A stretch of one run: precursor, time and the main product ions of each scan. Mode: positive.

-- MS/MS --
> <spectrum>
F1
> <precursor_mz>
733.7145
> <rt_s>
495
M/Z,Abundance
262.2533,18
598.5912,6
616.6002,100
634.6154,31
733.7177,30

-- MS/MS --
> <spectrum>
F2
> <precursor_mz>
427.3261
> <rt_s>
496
M/Z,Abundance
86.0980,2
100.1158,1
118.9189,2
162.9469,14
184.0713,2
222.0194,4
264.2674,7
286.6879,2
295.2046,2
308.2136,3
365.1506,1
376.3814,1
418.3197,23
427.3271,100

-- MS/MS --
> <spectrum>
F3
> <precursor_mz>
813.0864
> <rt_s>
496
M/Z,Abundance
264.2681,36
614.6238,12
632.6337,45
650.6414,6
794.6852,100
795.6863,5

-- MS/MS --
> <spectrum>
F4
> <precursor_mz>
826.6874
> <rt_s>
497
M/Z,Abundance
184.0733,36
654.6154,12
778.6025,26
815.6990,100

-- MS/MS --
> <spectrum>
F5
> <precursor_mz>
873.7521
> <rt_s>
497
M/Z,Abundance
184.0729,15
815.6968,100
873.7503,18

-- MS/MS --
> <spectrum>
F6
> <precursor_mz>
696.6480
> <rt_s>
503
M/Z,Abundance
74.0985,5
100.1131,5
369.3523,18
579.5305,10
580.5396,5
581.5399,100
605.6043,20
623.6099,7
633.6256,7

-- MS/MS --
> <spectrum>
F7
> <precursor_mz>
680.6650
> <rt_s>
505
M/Z,Abundance
59.0628,14
381.2979,5
383.3138,5
407.3174,4
409.3303,1
435.3464,1
495.2646,1
551.3228,1
575.5024,5
581.6024,3
603.5302,1
604.5975,4
607.3915,2
622.6164,1
662.6476,1
663.4496,7
663.5701,1
680.6645,100

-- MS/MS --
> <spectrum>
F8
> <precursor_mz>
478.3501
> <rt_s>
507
M/Z,Abundance
88.0772,16
88.1135,100
427.8261,10

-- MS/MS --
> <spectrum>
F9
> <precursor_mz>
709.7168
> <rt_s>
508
M/Z,Abundance
59.0645,13
88.1133,37
224.2418,4
236.2369,19
586.5835,7
594.5674,8
604.6008,100
610.6058,9
610.6303,9
622.6065,45
664.4608,9

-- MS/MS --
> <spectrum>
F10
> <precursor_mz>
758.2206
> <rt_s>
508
M/Z,Abundance
147.0658,2
184.0727,2
207.0328,2
221.0847,4
266.9991,1
281.0513,18
295.1033,1
326.9656,1
341.0175,8
355.0699,7
415.0367,6
429.0876,10
503.1066,15
741.1878,1
758.2202,100

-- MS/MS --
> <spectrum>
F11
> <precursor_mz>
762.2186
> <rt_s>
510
M/Z,Abundance
184.0744,15
185.0737,2
278.2828,6
281.0549,3
283.0389,3
283.0541,4
342.0213,2
343.0164,4
357.0711,3
433.0884,2
505.0948,4
506.0994,3
507.1008,4
626.6196,4
644.6324,21
645.6561,2
662.6510,2
762.2125,100

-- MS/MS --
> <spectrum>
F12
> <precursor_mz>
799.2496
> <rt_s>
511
M/Z,Abundance
59.0627,10
184.0733,29
392.2720,2
462.3775,1
670.6068,5
670.6408,5
758.5485,3
760.6004,16
780.5324,3
782.5764,3
799.2555,100

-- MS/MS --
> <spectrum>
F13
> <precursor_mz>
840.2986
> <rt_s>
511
M/Z,Abundance
100.1123,19
184.0698,46
656.5901,12
656.6175,23
656.6378,20
657.6140,12
657.6357,29
763.5062,56
780.5505,70
780.5945,100
780.6297,19
781.5146,57
781.6507,19
782.5548,48
810.1213,26
829.7097,13
829.7382,13
838.6823,66

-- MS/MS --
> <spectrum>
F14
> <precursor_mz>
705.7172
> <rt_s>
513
M/Z,Abundance
184.0727,5
266.2849,8
588.6102,14
606.6163,100
705.7264,30

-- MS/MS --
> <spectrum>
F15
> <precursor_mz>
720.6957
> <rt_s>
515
M/Z,Abundance
59.0625,7
88.1124,1
184.0731,4
369.3539,4
579.5323,24
601.6096,1
605.5509,2
618.6151,1
619.6196,6
621.6127,2
621.6323,3
633.6342,2
644.6221,1
662.6448,1
703.5648,1
703.5989,1
720.6960,100

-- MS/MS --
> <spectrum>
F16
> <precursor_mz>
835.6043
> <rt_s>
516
M/Z,Abundance
184.0727,12
652.5199,5
652.6002,63
715.4610,14
776.5227,4
776.5939,100

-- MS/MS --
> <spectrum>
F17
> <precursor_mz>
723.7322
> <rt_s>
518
M/Z,Abundance
88.1136,28
250.2532,2
264.2680,8
369.3539,6
370.3551,8
600.6060,4
606.6165,5
618.6194,56
624.6286,30
636.6293,21
723.7318,100

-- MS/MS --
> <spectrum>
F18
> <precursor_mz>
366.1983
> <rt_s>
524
M/Z,Abundance
88.1124,37
181.0649,4
201.0475,15
265.1299,4
279.0944,100
283.1781,10
324.1895,7
366.1956,29

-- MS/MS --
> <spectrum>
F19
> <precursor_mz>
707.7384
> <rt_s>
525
M/Z,Abundance
59.0629,2
88.1135,19
184.0735,2
262.2546,2
266.2782,2
268.3002,3
286.3116,2
410.3763,2
590.6240,3
602.6204,3
608.6305,34
620.6319,34
630.5423,3
644.6340,14
662.6479,8
672.5927,3
690.5588,2
707.7337,100

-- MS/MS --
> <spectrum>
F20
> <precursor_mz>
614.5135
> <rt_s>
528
M/Z,Abundance
100.1129,23
264.2685,38
281.0176,3
429.2343,2
549.3239,2
563.3451,4
579.3762,3
579.5402,2
597.4564,2
614.5166,100

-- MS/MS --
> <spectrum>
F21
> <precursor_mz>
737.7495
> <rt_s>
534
M/Z,Abundance
88.1130,23
264.2678,8
579.5314,2
614.6194,3
632.6292,48
638.6414,9
650.6414,19
702.5774,5
737.7458,100

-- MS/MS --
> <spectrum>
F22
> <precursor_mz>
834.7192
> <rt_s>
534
M/Z,Abundance
184.0727,26
221.0829,6
281.0507,10
355.0697,23
356.0714,13
357.0674,17
535.4366,11
537.4551,10
547.4735,11
549.4844,11
561.4418,9
563.4633,8
577.5150,7
589.4827,12
651.5338,6
775.5243,12
817.6888,11
834.7126,100

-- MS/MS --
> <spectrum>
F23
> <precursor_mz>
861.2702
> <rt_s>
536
M/Z,Abundance
184.0732,2
547.4755,4
548.4740,1
561.4615,2
563.4650,3
565.4761,2
589.4729,3
615.4955,2
616.5163,2
623.5034,2
760.5762,2
801.4227,3
801.5271,2
802.6191,1
808.5760,1
831.1502,2
856.7110,2
861.2698,100

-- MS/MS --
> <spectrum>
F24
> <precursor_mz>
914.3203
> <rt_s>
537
M/Z,Abundance
83.0897,1
100.1127,9
577.5181,2
599.5093,3
639.4849,1
794.5981,1
813.6086,3
829.5499,2
832.5675,2
832.5901,1
832.6218,1
854.5942,2
856.7411,1
879.7476,8
879.7685,2
896.7305,2
904.6559,1
914.3168,100

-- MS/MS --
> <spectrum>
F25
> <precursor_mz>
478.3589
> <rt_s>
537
M/Z,Abundance
88.0763,9
88.1128,100
478.3586,16

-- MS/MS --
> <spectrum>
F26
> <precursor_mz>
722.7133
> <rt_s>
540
M/Z,Abundance
59.0633,9
369.3500,2
423.3485,1
425.3597,11
449.3614,11
451.3737,2
463.3729,2
561.4958,2
575.5002,13
579.5297,1
605.6374,2
607.5706,4
622.6479,2
623.6523,8
646.6482,4
687.6169,2
704.6910,3
722.7108,100

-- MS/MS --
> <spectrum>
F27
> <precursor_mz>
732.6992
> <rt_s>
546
M/Z,Abundance
88.1131,12
184.0733,13
185.0767,1
369.3507,2
370.3554,3
371.3599,2
411.3617,1
435.3866,1
645.5962,2
697.5903,2
697.6254,1
715.6783,1
732.6990,100

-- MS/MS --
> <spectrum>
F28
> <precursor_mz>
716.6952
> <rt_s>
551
M/Z,Abundance
59.0634,28
716.6905,100

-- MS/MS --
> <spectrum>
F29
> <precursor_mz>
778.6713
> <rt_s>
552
M/Z,Abundance
100.1124,4
221.0472,4
292.2998,1
369.3519,1
461.2920,1
473.3284,6
572.4734,1
643.6571,1
660.6675,2
661.6672,11
679.6816,3
696.5947,2
725.6042,2
731.5842,1
743.6224,19
761.6349,2
778.6647,100

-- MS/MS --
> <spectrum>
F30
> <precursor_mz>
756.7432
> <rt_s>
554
M/Z,Abundance
100.1126,22
184.0735,19
337.2431,42
696.5853,90
756.7332,100

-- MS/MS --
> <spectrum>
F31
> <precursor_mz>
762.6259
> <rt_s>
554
M/Z,Abundance
184.0729,13
463.3778,59
465.3948,100
467.4124,12
489.3929,19
491.4097,37
517.4225,27
519.4424,12
545.4562,25
547.4718,16
573.4874,33
575.5035,23
601.5182,58
680.6204,29
727.6222,5
745.6348,16

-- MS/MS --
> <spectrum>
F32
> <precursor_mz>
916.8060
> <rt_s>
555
M/Z,Abundance
261.2224,4
599.4998,32
601.5185,7
603.5363,15
619.5129,4
821.4730,4
863.7435,4
881.7584,100

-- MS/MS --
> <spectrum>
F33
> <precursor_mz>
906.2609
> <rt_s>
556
M/Z,Abundance
207.0309,1
221.0842,4
266.9980,1
281.0511,4
295.1048,1
341.0178,5
355.0702,12
415.0369,1
429.0883,19
503.1056,2
651.1399,1
889.2311,1
906.2581,100

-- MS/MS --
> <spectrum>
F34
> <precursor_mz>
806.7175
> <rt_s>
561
M/Z,Abundance
88.1138,5
100.1128,11
184.0727,77
575.5041,100
577.5140,18
601.5226,4
603.5379,4
623.5043,15
743.4747,5
747.4911,23
771.6500,8
789.6691,7
789.7563,14
803.9919,4

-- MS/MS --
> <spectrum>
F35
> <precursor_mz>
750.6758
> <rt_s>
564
M/Z,Abundance
88.1137,44
449.3558,5
451.3751,19
453.3951,16
477.3949,31
479.4076,15
491.4091,7
493.4243,18
505.4265,9
521.4592,14
533.4579,4
549.4853,100
561.4863,5
563.5075,7
575.5036,7
577.5138,9
603.5421,4
651.6917,8

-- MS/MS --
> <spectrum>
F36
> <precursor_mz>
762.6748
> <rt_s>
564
M/Z,Abundance
100.1130,20
184.0725,100
369.3512,15
463.3783,24
465.3954,21
489.3938,41
491.4091,13
495.4394,47
517.4257,12
521.4523,11
545.4518,14
549.4872,26
551.5059,20
575.5015,22
577.5177,48
603.5324,21
680.6206,17
745.6322,9

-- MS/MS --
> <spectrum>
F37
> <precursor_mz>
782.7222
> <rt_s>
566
M/Z,Abundance
88.0781,5
88.1133,14
184.0728,100
551.5038,12
599.4975,14
723.4875,18
747.6226,6

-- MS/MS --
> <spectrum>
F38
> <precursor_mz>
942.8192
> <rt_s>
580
M/Z,Abundance
201.1639,4
203.1797,5
269.2264,5
285.2217,5
287.2366,5
335.2572,5
337.2735,23
595.4697,5
597.4875,72
621.4868,100
623.5026,84
645.4865,32
647.5029,28
925.7277,50
939.7371,4

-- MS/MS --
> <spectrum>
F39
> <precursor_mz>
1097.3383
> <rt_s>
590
M/Z,Abundance
59.0639,100

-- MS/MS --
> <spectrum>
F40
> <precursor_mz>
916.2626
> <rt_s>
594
M/Z,Abundance
88.0762,5
88.1130,15
355.0700,7
371.0998,7
601.5221,5
602.5189,13
603.5364,41
604.5374,100
605.5416,6
616.5016,5
898.7554,19
916.2662,19

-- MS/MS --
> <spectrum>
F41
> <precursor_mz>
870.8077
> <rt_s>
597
M/Z,Abundance
243.2100,4
261.2208,15
263.2366,8
313.2735,5
317.2473,6
337.2735,7
547.4710,5
571.4694,44
573.4838,89
575.4990,74
597.4840,72
599.4991,69
601.5155,25
625.5165,4
835.7148,22
853.7238,100
867.9719,6

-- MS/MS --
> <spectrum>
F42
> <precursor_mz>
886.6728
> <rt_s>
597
M/Z,Abundance
59.0624,13
184.0720,6
275.1959,6
277.2139,4
575.5060,12
577.5237,13
587.4564,7
589.4918,5
599.5062,9
600.5085,5
603.5361,4
605.5098,6
606.5104,8
613.4800,12
785.5892,4
851.7021,8
869.7236,84
886.6725,100

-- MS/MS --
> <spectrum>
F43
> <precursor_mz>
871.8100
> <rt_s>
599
M/Z,Abundance
243.2114,7
261.2220,13
313.2744,8
337.2744,7
571.4720,12
572.4755,23
573.4872,52
574.4899,78
575.5020,70
576.5052,99
578.5220,9
597.4873,51
598.4905,87
599.5038,17
600.5060,37
602.5217,10
836.7202,18
854.7299,100

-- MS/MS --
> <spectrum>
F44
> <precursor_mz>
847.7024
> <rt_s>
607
M/Z,Abundance
263.2366,5
547.4712,37
548.4741,60
549.4860,68
550.4886,99
551.5021,11
552.5073,20
573.4864,61
574.4890,100
575.5020,49
576.5045,84
577.5182,7
578.5204,14
601.5181,24
602.5213,59
604.5367,7
812.7200,9
830.7294,38

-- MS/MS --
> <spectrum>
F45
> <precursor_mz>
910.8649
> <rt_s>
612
M/Z,Abundance
262.2526,6
269.2254,5
287.2367,8
339.2897,5
563.5021,10
577.5179,17
589.5184,100
591.5352,13
601.5172,5
611.5023,24
612.6053,12
613.5181,20
623.5023,23
625.5165,16
630.6174,5
637.5177,13
892.8462,59
893.7589,40

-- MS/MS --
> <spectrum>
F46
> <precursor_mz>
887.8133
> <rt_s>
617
M/Z,Abundance
564.5069,8
576.5103,7
587.5007,32
588.5081,53
589.5190,52
590.5222,100
591.5356,14
592.5403,34
599.5018,32
600.5076,64
601.5208,15
602.5213,37
604.5383,8
613.6125,6
614.5228,14
852.7591,9
869.8506,53
870.7619,63

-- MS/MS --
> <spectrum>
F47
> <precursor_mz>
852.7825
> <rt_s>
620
M/Z,Abundance
184.0730,1
550.4941,1
551.4929,5
552.4985,8
553.5067,10
554.5106,11
555.5161,5
576.4976,5
577.5097,16
578.5115,20
579.5170,15
580.5201,5
581.5343,3
604.5421,1
606.5521,2
817.6533,2
835.7582,2
852.7804,100

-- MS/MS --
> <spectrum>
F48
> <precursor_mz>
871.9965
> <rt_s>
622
M/Z,Abundance
572.5822,50
573.4821,40
573.4995,21
574.4976,100
575.4951,35
576.5189,58
597.4909,25
598.4934,31
598.5928,28
599.5062,45
600.5023,65
601.5231,28
614.6005,19
784.5745,20
784.6241,20
836.7063,20
854.7023,33
854.7286,41

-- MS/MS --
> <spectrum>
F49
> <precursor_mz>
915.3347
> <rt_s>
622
M/Z,Abundance
609.8667,5
610.8729,49
611.8795,51
612.8853,34
613.8915,13
915.3323,100

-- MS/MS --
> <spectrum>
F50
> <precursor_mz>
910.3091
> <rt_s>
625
M/Z,Abundance
575.4886,12
577.5134,28
599.4988,32
601.5180,44
603.5328,38
605.5485,26
605.8602,8
607.8423,8
607.8671,7
608.8569,16
610.8698,8
627.5378,39
817.5050,8
865.7538,8
883.7609,12
883.7914,11
891.7837,10
910.3016,100

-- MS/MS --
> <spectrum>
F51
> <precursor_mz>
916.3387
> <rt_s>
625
M/Z,Abundance
602.5214,2
610.8733,4
611.8791,38
612.8830,35
613.8900,13
615.5290,2
616.5401,2
618.5577,2
916.3388,100

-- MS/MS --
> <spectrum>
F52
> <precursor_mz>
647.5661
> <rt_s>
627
M/Z,Abundance
121.0996,1
177.1637,1
187.1473,1
219.2123,1
271.2514,1
277.2208,1
279.2328,1
287.2782,2
359.2891,4
365.3233,4
367.3355,11
369.3535,14
413.3410,2
439.3518,2
453.3641,1
521.4306,2
563.4669,1
647.5749,100

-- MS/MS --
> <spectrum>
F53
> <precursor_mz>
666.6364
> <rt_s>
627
M/Z,Abundance
368.3391,9
369.3501,48
370.3552,100
371.3580,74

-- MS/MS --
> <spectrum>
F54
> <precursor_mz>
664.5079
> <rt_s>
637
M/Z,Abundance
259.2415,6
367.3297,7
369.3491,100
496.2545,6
647.4167,5
647.5676,7

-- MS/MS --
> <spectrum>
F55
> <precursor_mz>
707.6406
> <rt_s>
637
M/Z,Abundance
58.0690,1
59.0628,29
321.2141,2
369.3521,20
647.4921,6
707.6389,100

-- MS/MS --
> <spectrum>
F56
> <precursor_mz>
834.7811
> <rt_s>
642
M/Z,Abundance
184.0733,8
535.5093,15
537.5214,87
561.5193,99
563.5358,16
575.5015,15
577.5217,7
589.5558,5
774.5743,10
817.7789,11
834.7889,100

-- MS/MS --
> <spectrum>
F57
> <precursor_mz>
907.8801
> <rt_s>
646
M/Z,Abundance
577.5185,24
578.5217,41
603.5329,8
604.5374,38
605.5416,77
606.5481,95
607.5567,100
608.5615,99
609.5711,11
610.5739,8
633.5778,19
634.5825,38
890.8147,9

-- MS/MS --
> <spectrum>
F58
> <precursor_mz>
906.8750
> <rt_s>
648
M/Z,Abundance
576.5054,4
577.5181,52
603.5347,15
604.5387,56
605.5427,79
606.5537,62
607.5602,100
608.5688,16
609.5715,18
632.5706,6
633.5791,45
889.8154,5

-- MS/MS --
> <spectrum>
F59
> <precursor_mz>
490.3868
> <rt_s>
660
M/Z,Abundance
83.0872,3
100.1126,62
369.3514,4
370.3550,14
391.2776,3
490.3840,100

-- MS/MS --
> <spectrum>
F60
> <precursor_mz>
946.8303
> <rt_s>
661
M/Z,Abundance
88.1140,6
575.4931,5
577.5172,65
591.5358,12
603.5261,15
605.5453,12
619.5657,8
631.5692,6
633.5803,6
645.5800,13
647.5965,100
649.6064,5
659.5947,14
661.6094,5
673.6119,61
929.8541,6

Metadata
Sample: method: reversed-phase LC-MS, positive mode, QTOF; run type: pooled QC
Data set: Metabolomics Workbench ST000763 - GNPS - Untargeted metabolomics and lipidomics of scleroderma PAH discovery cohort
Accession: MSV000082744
